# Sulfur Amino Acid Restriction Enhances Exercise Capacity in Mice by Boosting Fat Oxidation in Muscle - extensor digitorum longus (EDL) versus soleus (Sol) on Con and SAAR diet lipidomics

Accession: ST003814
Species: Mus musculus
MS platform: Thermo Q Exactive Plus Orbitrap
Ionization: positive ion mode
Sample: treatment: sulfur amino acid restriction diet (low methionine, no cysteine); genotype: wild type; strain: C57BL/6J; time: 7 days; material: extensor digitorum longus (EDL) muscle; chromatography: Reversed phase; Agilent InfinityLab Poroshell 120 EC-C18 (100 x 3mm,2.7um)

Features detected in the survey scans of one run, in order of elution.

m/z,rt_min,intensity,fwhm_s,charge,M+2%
459.489,6.99,1.7e5,10,-,-
483.236,6.99,1.3e5,16,-,-
600.432,6.99,8.4e4,20,-,-
553.895,6.99,7.2e4,73,-,-
544.406,6.99,6.9e4,12,-,-
746.526,6.99,6.8e4,10,-,-
539.884,6.99,5.5e4,16,2,-
467.243,6.99,4.8e4,9,-,-
367.248,6.99,4.5e4,23,-,-
499.266,6.99,4.2e4,9,-,-
337.105,7.01,2.5e5,10,-,-
878.047,7.01,1.2e5,23,1,-
420.238,7.01,1.2e5,22,-,-
268.227,7.01,6.2e4,13,-,-
638.100,7.01,5.0e4,7,-,-
903.605,7.03,7.4e4,7,2,-
881.592,7.03,7.2e4,12,-,-
484.363,7.03,7.2e4,77,-,-
299.164,7.03,5.5e4,6,-,-
608.328,7.03,4.8e4,10,-,-
365.230,7.03,4.6e4,10,-,-
623.425,7.03,4.2e4,6,-,-
441.154,7.06,3.3e5,20,1,-
463.136,7.06,2.4e5,22,1,-
316.285,7.06,2.0e5,13,-,-
429.154,7.06,1.5e5,19,-,-
277.216,7.06,1.4e5,25,-,-
412.321,7.06,9.8e4,10,-,-
456.368,7.06,8.4e4,45,-,-
320.207,7.06,8.2e4,9,-,-
275.200,7.06,6.8e4,95,-,-
608.415,7.06,5.8e4,9,-,-
285.094,7.06,5.7e4,17,-,-
383.279,7.06,5.4e4,12,-,-
413.266,7.06,5.0e4,16,-,-
470.254,7.06,4.8e4,6,-,-
594.074,7.06,4.5e4,9,-,-
386.232,7.08,2.4e5,25,1,-
440.279,7.08,2.0e5,23,-,-
317.172,7.08,1.9e5,23,-,-
263.164,7.08,1.8e5,28,-,-
387.107,7.08,1.7e5,19,-,-
272.258,7.08,1.2e5,19,-,-
658.474,7.08,1.1e5,16,-,-
388.306,7.08,9.4e4,16,-,-
859.579,7.08,8.0e4,10,2,-
263.201,7.08,7.9e4,116,-,-
837.565,7.08,7.1e4,14,2,-
528.390,7.08,6.6e4,73,-,-
415.211,7.08,5.3e4,10,-,-
501.212,7.08,5.3e4,12,-,-
468.369,7.08,4.9e4,20,-,-
394.295,7.08,4.4e4,10,-,-
450.285,7.08,4.3e4,9,-,-
409.258,7.08,4.2e4,14,-,-
572.416,7.08,4.1e4,26,-,-
367.256,7.08,4.0e4,9,-,-
369.263,7.08,4.0e4,16,-,-
657.112,7.11,1.5e5,19,3,-
794.448,7.11,1.4e5,11,1,-
671.788,7.11,1.2e5,16,3,-
271.205,7.11,9.6e4,89,-,-
379.130,7.11,8.8e4,20,-,-
686.463,7.11,7.6e4,11,3,-
815.552,7.11,7.4e4,10,2,-
375.206,7.11,6.8e4,7,-,-
271.169,7.11,6.2e4,9,-,-
882.094,7.11,5.9e4,12,-,-
307.248,7.11,5.9e4,22,-,-
353.232,7.11,5.6e4,57,-,-
303.196,7.11,5.5e4,64,-,-
701.474,7.11,5.1e4,12,-,-
762.557,7.11,5.1e4,12,-,-
600.411,7.11,4.9e4,41,-,-
516.390,7.11,4.8e4,65,-,-
514.316,7.11,4.8e4,9,-,-
356.280,7.11,4.7e4,58,-,-
385.222,7.11,4.5e4,17,-,-
345.274,7.13,3.0e5,13,-,-
365.277,7.13,2.7e5,14,1,-
394.178,7.13,2.7e5,19,1,31
627.762,7.13,1.8e5,16,3,-
291.232,7.13,1.7e5,11,-,-
335.220,7.13,1.2e5,71,-,-
804.568,7.13,9.2e4,10,-,-
456.353,7.13,8.6e4,16,-,-
301.180,7.13,7.5e4,11,-,-
734.526,7.13,7.3e4,10,-,-
374.232,7.13,6.7e4,19,-,-
749.513,7.13,6.4e4,7,-,-
498.379,7.13,6.2e4,83,-,-
322.237,7.15,3.4e5,9,-,-
932.626,7.15,1.9e5,14,2,-
954.638,7.15,1.7e5,13,2,-
642.437,7.15,1.6e5,16,3,-
690.499,7.15,1.3e5,10,-,-
302.305,7.15,1.1e5,11,-,-
294.206,7.15,1.1e5,7,-,-
370.331,7.15,1.1e5,13,-,-
428.337,7.15,9.9e4,83,-,-
976.652,7.15,9.8e4,13,2,-
315.135,7.15,9.6e4,9,-,-
296.230,7.15,8.6e4,39,-,-
788.572,7.15,8.3e4,10,-,-
441.283,7.15,8.1e4,23,-,-
482.369,7.15,7.4e4,19,-,-
687.132,7.15,7.1e4,9,-,-
305.211,7.15,6.9e4,91,-,-
793.539,7.15,6.7e4,9,-,-
771.526,7.15,6.5e4,10,-,-
273.185,7.15,6.0e4,45,-,-
570.400,7.15,5.9e4,33,-,-
542.405,7.15,5.2e4,49,-,-
632.437,7.15,4.6e4,14,-,-
514.301,7.15,4.2e4,13,-,-
352.248,7.15,4.1e4,7,-,-
602.428,7.15,4.0e4,13,-,-
311.126,7.18,2.4e5,14,-,-
613.086,7.18,1.9e5,14,3,-
293.211,7.18,1.4e5,47,-,-
646.473,7.18,1.3e5,14,-,-
412.327,7.18,7.3e4,9,-,-
261.221,7.18,5.7e4,122,-,-
427.356,7.18,5.6e4,7,-,-
256.300,7.18,5.6e4,7,-,-
614.426,7.18,4.4e4,6,-,-
888.599,7.20,2.7e5,14,2,-
910.613,7.20,2.3e5,14,2,-
598.411,7.20,1.9e5,14,3,-
279.192,7.20,1.6e5,11,-,-
569.060,7.20,1.4e5,16,3,-
321.149,7.20,1.3e5,13,-,-
267.174,7.20,9.2e4,9,-,-
309.242,7.20,6.9e4,59,-,-
343.190,7.20,6.4e4,6,-,-
441.371,7.20,6.3e4,10,-,-
384.347,7.20,5.6e4,7,-,-
323.185,7.20,5.3e4,14,-,-
289.256,7.20,5.1e4,14,-,-
482.348,7.20,4.9e4,59,-,-
298.347,7.23,3.3e5,10,1,-
822.560,7.23,3.1e5,16,2,-
866.586,7.23,2.9e5,16,2,-
844.573,7.23,2.9e5,14,2,-
488.235,7.23,2.4e5,16,1,-
343.131,7.23,2.0e5,13,-,-
602.447,7.23,1.8e5,13,1,-
583.736,7.23,1.7e5,14,3,-
716.515,7.23,1.5e5,11,-,-
287.164,7.23,1.1e5,9,-,-
285.185,7.23,9.5e4,36,-,-
281.211,7.23,9.4e4,55,-,-
437.373,7.23,7.9e4,7,-,-
419.315,7.23,5.2e4,7,-,-
561.324,7.23,4.8e4,7,-,-
492.280,7.25,3.0e5,22,1,-
377.166,7.25,2.4e5,17,1,-
526.280,7.25,2.4e5,10,1,-
311.222,7.25,1.2e5,79,-,-
554.385,7.25,1.2e5,9,3,-
354.285,7.25,9.8e4,24,-,-
540.317,7.25,8.8e4,12,-,-
286.274,7.25,7.1e4,11,-,-
531.235,7.25,6.8e4,7,-,-
283.169,7.25,6.5e4,10,-,-
554.332,7.25,6.5e4,9,-,-
846.614,7.25,5.8e4,6,-,-
313.180,7.25,5.5e4,7,-,-
252.204,7.25,5.2e4,51,-,-
500.394,7.25,5.0e4,96,-,-
598.939,7.27,2.9e5,7,-,-
558.421,7.27,2.6e5,14,1,-
800.547,7.27,2.6e5,14,2,-
778.534,7.27,2.5e5,14,2,-
533.885,7.27,2.0e5,14,-,-
414.321,7.27,2.0e5,13,-,-
289.216,7.27,1.4e5,93,-,-
878.082,7.27,1.3e5,12,-,-
539.709,7.27,7.3e4,12,3,-
836.594,7.27,7.2e4,6,-,-
298.274,7.27,6.3e4,14,-,-
365.268,7.27,5.8e4,20,-,-
327.253,7.27,5.4e4,42,-,-
424.818,7.27,5.1e4,6,-,-
644.494,7.30,1.1e5,10,-,-
374.326,7.30,7.1e4,9,-,-
313.321,7.30,7.1e4,9,-,-
657.995,7.30,6.2e4,35,-,-
255.195,7.30,4.8e4,16,-,-
444.368,7.30,4.8e4,20,-,-
380.300,7.30,4.7e4,13,-,-
272.295,7.32,3.0e5,20,1,-
514.395,7.32,2.7e5,12,1,-
724.451,7.32,1.6e5,10,1,-
792.568,7.32,1.1e5,12,-,-
401.232,7.32,1.0e5,10,-,-
768.477,7.32,9.6e4,10,-,-
313.216,7.32,8.3e4,10,-,-
474.321,7.32,7.7e4,12,-,-
355.152,7.32,7.2e4,9,-,-
556.442,7.35,3.5e5,12,1,-
341.174,7.35,3.0e5,13,1,-
251.200,7.35,2.5e5,74,-,-
636.398,7.35,2.5e5,12,1,-
680.424,7.35,2.3e5,10,1,-
600.468,7.35,1.9e5,10,1,-
756.521,7.35,1.9e5,16,2,-
350.305,7.35,1.6e5,38,-,-
293.247,7.35,1.2e5,20,-,-
774.557,7.35,1.2e5,12,1,-
307.227,7.35,1.0e5,43,-,-
540.411,7.35,9.6e4,14,-,-
339.253,7.35,9.5e4,24,-,-
383.221,7.35,8.7e4,13,-,-
439.188,7.35,8.7e4,13,-,-
367.284,7.35,7.6e4,30,-,-
438.357,7.35,7.5e4,17,-,-
361.234,7.35,7.4e4,14,-,-
476.300,7.35,6.7e4,7,-,-
486.379,7.35,6.6e4,84,-,-
766.495,7.35,6.5e4,7,-,-
353.269,7.35,6.2e4,64,-,-
688.520,7.35,6.1e4,6,-,-
335.258,7.35,4.8e4,32,-,-
512.395,7.35,4.7e4,43,-,-
265.180,7.37,3.1e5,14,-,-
359.219,7.37,2.9e5,13,1,-
321.242,7.37,2.8e5,14,-,-
261.185,7.37,2.6e5,12,-,-
592.372,7.37,2.1e5,12,1,-
548.344,7.37,1.9e5,101,-,-
748.541,7.37,1.9e5,12,1,-
454.235,7.37,1.6e5,13,-,-
734.507,7.37,1.6e5,16,2,-
410.326,7.37,1.5e5,14,-,-
275.258,7.37,1.4e5,10,-,-
277.216,7.37,1.3e5,72,-,-
310.201,7.37,1.2e5,12,-,-
665.308,7.37,9.0e4,9,-,-
668.469,7.37,9.0e4,14,2,-
426.321,7.37,7.6e4,90,-,-
426.357,7.37,7.4e4,26,-,-
424.342,7.37,7.3e4,12,-,-
394.331,7.37,7.1e4,9,-,-
356.279,7.37,6.4e4,12,-,-
437.209,7.37,6.1e4,7,-,-
484.399,7.37,5.8e4,76,-,-
459.191,7.37,5.6e4,7,-,-
440.373,7.37,5.5e4,54,-,-
349.235,7.37,5.1e4,9,-,-
261.148,7.37,4.8e4,6,-,-
268.199,7.37,4.5e4,23,-,-
256.263,7.37,4.2e4,12,-,-
504.320,7.39,3.3e5,12,-,-
468.389,7.39,3.2e5,12,1,-
470.369,7.39,2.9e5,14,1,23
436.342,7.39,2.6e5,13,1,-
704.515,7.39,2.5e5,12,1,-
424.363,7.39,2.3e5,12,-,-
416.268,7.39,2.0e5,12,-,-
363.310,7.39,1.9e5,12,-,-
382.295,7.39,1.6e5,14,-,-
722.468,7.39,1.5e5,12,1,-
712.495,7.39,1.2e5,17,2,-
355.215,7.39,1.2e5,10,-,-
452.322,7.39,1.1e5,16,-,-
690.481,7.39,1.0e5,16,2,-
293.211,7.39,8.2e4,9,-,-
462.353,7.39,8.2e4,10,2,-
646.455,7.39,7.4e4,19,-,-
465.249,7.39,6.9e4,7,-,-
408.347,7.39,5.0e4,6,-,-
494.311,7.39,4.8e4,6,-,-
407.336,7.39,4.7e4,7,-,-
253.144,7.39,4.4e4,17,-,-
390.297,7.39,4.4e4,30,-,-
346.222,7.39,4.4e4,19,-,-
416.337,7.39,4.1e4,29,-,-
426.342,7.42,3.2e5,13,1,-
382.316,7.42,2.8e5,22,1,46
336.310,7.42,2.4e5,10,-,-
380.337,7.42,2.3e5,12,-,-
355.284,7.42,2.2e5,12,-,-
357.147,7.42,2.2e5,14,-,-
467.205,7.42,2.1e5,13,-,-
678.442,7.42,1.6e5,12,1,-
335.165,7.42,1.5e5,14,-,-
454.389,7.42,1.2e5,12,-,-
421.223,7.42,1.1e5,12,-,-
428.373,7.42,8.5e4,14,-,-
796.541,7.42,6.1e4,6,-,-
329.175,7.42,5.2e4,16,-,-
442.389,7.42,4.6e4,19,-,-
530.348,7.42,4.6e4,7,-,-
660.489,7.44,3.0e5,13,1,-
298.082,7.44,2.9e5,9,-,-
341.108,7.44,2.8e5,9,-,-
300.061,7.44,1.8e5,9,-,-
309.205,7.44,1.7e5,16,-,-
365.289,7.44,1.5e5,20,-,-
301.058,7.44,1.1e5,9,-,-
311.116,7.44,1.1e5,10,-,-
282.050,7.44,7.7e4,7,-,-
283.030,7.44,6.8e4,6,-,-
716.379,7.44,6.6e4,10,-,-
333.206,7.44,6.1e4,76,-,-
294.206,7.47,1.5e5,10,-,-
634.416,7.47,1.4e5,13,-,-
598.453,7.47,1.2e5,13,-,-
752.515,7.47,1.1e5,10,-,-
354.264,7.47,1.0e5,13,-,-
287.200,7.47,1.0e5,73,-,-
358.295,7.47,6.9e4,33,-,-
832.599,7.47,6.8e4,9,-,-
364.284,7.47,6.5e4,29,-,-
450.204,7.47,6.3e4,9,-,-
279.195,7.47,6.3e4,14,-,-
294.243,7.47,6.2e4,23,-,-
387.271,7.47,6.1e4,22,-,-
255.232,7.47,5.8e4,76,-,-
329.316,7.47,5.3e4,6,-,-
291.268,7.47,4.6e4,10,-,-
600.411,7.47,3.7e4,10,-,-
708.489,7.49,2.4e5,10,1,-
440.337,7.49,2.0e5,12,1,-
318.300,7.49,1.6e5,10,-,-
280.261,7.49,1.0e5,10,-,-
438.342,7.49,7.3e4,13,-,-
281.175,7.49,6.9e4,17,-,-
344.243,7.49,5.5e4,12,-,-
703.384,7.49,5.2e4,6,-,-
624.442,7.49,4.6e4,10,-,-
273.167,7.49,4.4e4,155,-,-
964.714,7.51,3.1e5,12,1,17
725.366,7.51,1.7e5,10,1,-
491.374,7.51,1.2e5,10,2,-
590.390,7.51,1.2e5,14,-,-
344.316,7.51,1.1e5,13,-,-
275.164,7.51,1.0e5,9,-,-
461.245,7.51,9.4e4,12,-,-
515.551,7.51,9.1e4,7,-,-
326.305,7.51,8.1e4,13,-,-
267.174,7.51,7.2e4,9,-,-
325.274,7.51,6.3e4,23,-,-
313.180,7.51,6.1e4,16,-,-
602.428,7.51,6.0e4,26,-,-
338.232,7.51,6.0e4,6,-,-
380.279,7.51,5.9e4,33,-,-
606.407,7.51,4.7e4,7,-,-
407.277,7.51,3.6e4,9,-,-
534.379,7.54,1.5e5,10,1,-
315.156,7.54,1.4e5,10,-,-
327.078,7.54,1.3e5,10,-,-
392.279,7.54,1.0e5,7,-,-
423.331,7.54,8.7e4,19,-,-
366.264,7.54,7.9e4,9,-,-
420.246,7.54,7.4e4,13,-,-
543.343,7.54,5.8e4,7,-,-
702.363,7.54,5.5e4,6,-,-
499.245,7.54,5.0e4,6,-,-
271.169,7.54,4.8e4,15,-,-
514.410,7.54,4.1e4,7,-,-
430.352,7.54,3.9e4,7,-,-
664.463,7.56,3.4e5,10,1,-
595.941,7.56,2.6e5,13,-,-
422.326,7.56,1.7e5,12,-,-
321.263,7.56,1.5e5,12,-,-
553.894,7.56,1.1e5,15,-,-
459.266,7.56,1.1e5,12,-,-
269.190,7.56,7.4e4,26,-,-
418.279,7.56,6.9e4,154,-,-
279.194,7.56,6.6e4,22,-,-
498.415,7.56,6.4e4,29,-,-
942.636,7.56,5.5e4,6,-,-
301.180,7.56,5.2e4,13,-,-
519.343,7.56,4.7e4,6,-,-
498.285,7.56,4.1e4,7,-,-
526.410,7.56,3.6e4,29,-,-
416.337,7.59,3.2e5,10,1,-
291.195,7.59,2.6e5,14,1,-
371.117,7.59,1.6e5,15,-,-
310.235,7.59,1.1e5,12,-,-
898.610,7.59,1.0e5,10,-,-
331.188,7.59,9.0e4,12,-,-
267.232,7.59,7.8e4,73,-,-
806.584,7.59,7.5e4,6,-,-
487.188,7.59,6.8e4,10,-,-
776.437,7.59,6.5e4,10,-,-
446.326,7.59,6.3e4,9,-,-
445.313,7.59,6.0e4,17,-,-
445.204,7.59,5.9e4,9,-,-
429.167,7.59,5.8e4,12,-,-
425.326,7.59,4.8e4,9,-,-
338.290,7.59,4.5e4,6,-,-
526.431,7.59,4.3e4,10,-,-
348.290,7.59,3.9e4,48,-,-
259.205,7.59,3.7e4,9,-,-
494.290,7.61,2.9e5,13,1,-
424.211,7.61,1.8e5,15,1,-
349.135,7.61,1.7e5,13,-,-
